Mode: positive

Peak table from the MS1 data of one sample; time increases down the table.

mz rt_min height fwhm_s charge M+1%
658.581 17.59 4.6e1 6 - -
565.512 17.59 3.5e1 4 - -
186.149 17.59 3.3e1 10 - -
508.453 17.59 3.0e1 8 - -
657.562 17.59 1.5e1 5 - -
326.865 17.60 3.2e1 6 - -
666.784 17.60 2.7e1 5 - -
557.453 17.60 2.1e1 4 - -
679.640 17.60 2.0e1 4 - -
508.900 17.60 1.6e1 5 - -
105.960 17.61 4.5e1 2 - -
462.825 17.61 2.5e1 4 - -
496.463 17.61 2.5e1 4 - -
583.448 17.61 2.4e1 5 - -
129.992 17.61 4.6e1 11 - -
1221.647 17.61 3.4e1 9 - -
773.763 17.61 2.3e1 5 - -
1021.554 17.62 4.3e1 4 - -
530.804 17.62 3.0e1 4 - -
496.451 17.62 2.0e1 5 - -
455.283 17.62 1.8e1 7 - -
544.446 17.62 1.5e1 4 - -
672.587 17.63 3.6e1 6 - -
471.312 17.63 2.5e1 5 - -
587.471 17.63 2.5e1 3 - -
421.306 17.63 1.6e1 4 - -
537.477 17.64 2.8e1 5 - -
326.859 17.64 2.8e1 6 - -
870.718 17.65 5.7e1 6 - -
1346.555 17.65 2.6e1 5 - -
512.488 17.65 2.3e1 4 - -
598.786 17.65 2.0e1 2 - -
471.298 17.65 1.5e1 5 - -
839.773 17.66 3.2e1 7 - -
1081.722 17.66 2.8e1 4 - -
1482.518 17.66 2.0e1 5 - -
596.559 17.67 5.2e1 4 - -
635.587 17.67 4.1e1 7 - -
1074.639 17.67 3.5e1 7 - -
823.453 17.67 2.7e1 3 - -
197.970 17.67 2.4e1 5 - -
585.468 17.67 2.3e1 6 - -
1246.649 17.67 4.6e1 10 - -
536.476 17.67 4.1e1 5 - -
666.755 17.67 3.9e1 4 - -
1382.623 17.67 3.6e1 4 - -
1217.674 17.67 3.0e1 4 - -
431.895 17.67 2.9e1 6 - -
1550.510 17.67 1.4e1 6 - -
609.421 17.68 5.3e1 7 - -
401.922 17.68 4.9e1 7 - -
630.554 17.68 4.5e1 7 - -
649.602 17.68 2.9e1 4 - -
215.119 17.68 2.3e1 3 - -
1618.512 17.68 2.1e1 5 - -
946.755 17.68 2.0e1 5 - -
1686.463 17.68 1.9e1 5 - -
521.445 17.68 1.4e1 3 - -
615.534 17.68 1.4e1 4 - -
537.875 17.69 5.8e1 8 - -
602.518 17.69 4.4e1 3 - -
1210.621 17.69 3.2e1 8 - -
567.529 17.69 2.9e1 4 - -
841.726 17.69 2.7e1 7 - -
871.737 17.69 2.1e1 5 - -
1058.682 17.69 2.1e1 4 - -
774.758 17.69 1.5e1 5 - -
1188.679 17.69 1.3e1 6 - -
1006.673 17.70 4.7e1 9 - -
619.552 17.70 3.5e1 3 - -
1221.647 17.70 3.4e1 9 - -
546.462 17.70 3.3e1 4 - -
570.556 17.70 2.6e1 3 - -
1450.589 17.70 2.5e1 9 - -
735.738 17.70 2.1e1 6 - -
990.688 17.70 1.7e1 4 - -
984.749 17.70 1.5e1 8 - -
802.732 17.71 5.8e1 8 1 35
605.861 17.71 5.8e1 12 - -
1013.737 17.71 5.2e1 5 - -
938.695 17.71 4.8e1 10 - -
540.504 17.71 4.5e1 7 - -
623.589 17.71 4.4e1 7 - -
656.565 17.71 3.6e1 9 - -
1285.651 17.71 3.0e1 6 - -
577.509 17.71 3.0e1 10 - -
1414.569 17.71 2.5e1 5 - -
645.567 17.71 2.4e1 4 - -
1422.650 17.71 2.1e1 5 - -
662.595 17.72 5.7e1 7 - -
945.767 17.72 5.0e1 10 - -
539.502 17.72 2.4e1 4 - -
714.657 17.72 1.9e1 10 - -
1310.523 17.72 1.7e1 3 - -
1100.649 17.72 1.4e1 6 - -
1272.592 17.72 1.2e1 5 - -
637.597 17.72 4.5e1 6 - -
822.454 17.72 3.7e1 5 - -
661.603 17.72 3.4e1 9 - -
556.546 17.72 2.8e1 5 - -
